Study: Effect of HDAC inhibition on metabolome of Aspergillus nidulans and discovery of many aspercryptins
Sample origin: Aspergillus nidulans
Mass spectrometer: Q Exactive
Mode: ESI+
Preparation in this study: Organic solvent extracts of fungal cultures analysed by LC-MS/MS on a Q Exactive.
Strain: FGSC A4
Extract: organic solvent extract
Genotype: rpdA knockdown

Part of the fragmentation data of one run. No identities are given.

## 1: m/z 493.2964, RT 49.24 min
[151.075,44]
[179.070,19]
[189.091,79]
[217.159,29]
[233.117,25]
[245.117,28]
[247.133,44]
[340.116,21]
[367.104,32]
[368.111,28]
[380.112,21]
[381.120,22]
[382.126,20]
[394.127,36]
[408.179,20]
[422.163,20]
[423.166,100]
[424.172,72]
[436.174,61]
[450.189,41]
[457.274,36]
[475.284,44]

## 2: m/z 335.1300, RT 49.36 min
[147.080,3]
[165.091,4]
[229.122,3]
[239.179,5]
[271.206,7]
[281.190,5]
[299.200,19]
[300.204,5]
[317.211,100]
[318.214,28]
[335.125,17]

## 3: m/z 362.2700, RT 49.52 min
[105.034,16]
[106.037,7]
[163.075,100]
[164.079,96]
[165.081,9]
[299.237,8]

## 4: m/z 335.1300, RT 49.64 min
[123.117,3]
[147.080,3]
[165.091,4]
[189.091,4]
[229.122,4]
[239.179,5]
[257.190,3]
[271.206,8]
[281.190,6]
[299.201,20]
[300.204,6]
[317.211,100]
[318.214,28]
[335.125,7]

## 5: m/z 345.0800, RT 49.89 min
[105.034,12]
[106.037,7]
[151.039,100]
[152.042,4]
[163.075,37]
[164.079,36]
[195.046,6]
[299.198,17]

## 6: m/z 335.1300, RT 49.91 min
[123.117,3]
[147.080,3]
[165.091,4]
[189.091,4]
[229.122,4]
[239.179,6]
[257.190,3]
[271.206,7]
[281.190,6]
[299.201,21]
[300.204,6]
[317.211,100]
[318.214,29]
[335.125,9]

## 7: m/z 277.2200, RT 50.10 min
[95.050,3]
[123.044,7]
[124.052,12]
[125.060,7]
[133.050,4]
[157.049,100]
[158.053,4]
[203.091,4]
[259.060,14]
[277.216,13]

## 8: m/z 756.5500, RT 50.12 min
[89.060,21]
[114.128,5]
[133.086,19]
[177.112,4]
[299.233,4]
[307.263,15]
[325.274,100]
[326.277,5]
[365.136,5]

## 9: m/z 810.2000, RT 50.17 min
[184.073,22]
[255.195,3]
[259.060,5]
[269.211,3]
[273.076,100]
[274.079,3]
[283.226,3]
[409.092,4]
[447.108,12]
[473.086,5]
[475.102,8]
[487.102,6]
[489.117,3]
[503.097,4]
[517.113,7]
[608.132,3]
[747.172,4]

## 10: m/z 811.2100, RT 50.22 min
[184.073,24]
[255.196,3]
[259.060,6]
[269.211,3]
[273.076,100]
[274.079,19]
[409.092,4]
[447.108,10]
[448.111,4]
[473.087,4]
[475.102,8]
[487.102,4]
[489.117,3]
[503.097,4]
[517.113,7]
[608.131,4]

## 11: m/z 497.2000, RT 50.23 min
[151.039,67]
[152.042,33]
[153.043,4]
[345.077,10]
[346.081,19]
[347.083,5]
[497.197,100]

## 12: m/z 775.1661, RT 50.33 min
[184.073,80]
[185.077,11]
[186.078,6]
[243.065,3]
[259.060,10]
[273.076,100]
[297.076,3]
[366.074,5]
[409.092,7]
[419.112,7]
[447.108,21]
[473.086,4]
[475.103,7]
[487.102,4]
[517.113,9]
